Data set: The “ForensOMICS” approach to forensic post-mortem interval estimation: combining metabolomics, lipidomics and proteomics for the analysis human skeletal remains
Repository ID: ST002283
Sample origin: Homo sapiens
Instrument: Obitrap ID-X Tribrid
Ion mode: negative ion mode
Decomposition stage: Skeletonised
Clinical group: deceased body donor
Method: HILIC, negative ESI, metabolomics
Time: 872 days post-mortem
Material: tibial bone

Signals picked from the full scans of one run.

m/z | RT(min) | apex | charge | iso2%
449.361 | 2.38 | 8.3e4 | - | -
553.125 | 2.38 | 7.9e4 | - | -
569.439 | 2.38 | 7.8e4 | - | -
652.442 | 2.38 | 7.6e4 | - | -
597.454 | 2.38 | 7.3e4 | - | -
841.694 | 2.38 | 6.7e4 | - | -
798.644 | 2.38 | 5.7e4 | - | -
691.395 | 2.39 | 2.6e5 | 1 | 50
718.415 | 2.39 | 1.7e5 | 1 | -
644.461 | 2.39 | 9.9e4 | - | -
655.498 | 2.39 | 7.7e4 | - | -
681.443 | 2.39 | 6.2e4 | - | -
648.469 | 2.39 | 6.1e4 | - | -
668.544 | 2.40 | 2.7e5 | - | -
657.136 | 2.40 | 2.1e5 | 1 | 65
602.441 | 2.40 | 2.1e5 | - | -
508.347 | 2.40 | 1.6e5 | - | -
625.422 | 2.40 | 1.4e5 | - | -
725.573 | 2.40 | 1.1e5 | - | -
643.452 | 2.40 | 1.0e5 | - | -
547.375 | 2.40 | 1.0e5 | - | -
395.264 | 2.40 | 7.2e4 | - | -
648.369 | 2.40 | 6.7e4 | - | -
437.345 | 2.40 | 6.7e4 | - | -
921.700 | 2.41 | 3.0e5 | 1 | -
421.104 | 2.41 | 2.9e5 | - | -
419.107 | 2.41 | 2.1e5 | - | -
436.378 | 2.41 | 1.6e5 | - | -
596.452 | 2.41 | 1.5e5 | - | -
397.305 | 2.41 | 1.4e5 | - | -
385.146 | 2.41 | 1.4e5 | - | -
351.166 | 2.41 | 1.4e5 | - | -
423.101 | 2.41 | 1.2e5 | - | -
352.169 | 2.41 | 1.2e5 | - | -
840.691 | 2.41 | 1.2e5 | - | -
353.163 | 2.41 | 1.1e5 | - | -
432.305 | 2.41 | 1.1e5 | - | -
497.383 | 2.41 | 1.0e5 | - | -
683.444 | 2.41 | 9.8e4 | - | -
420.305 | 2.41 | 9.5e4 | - | -
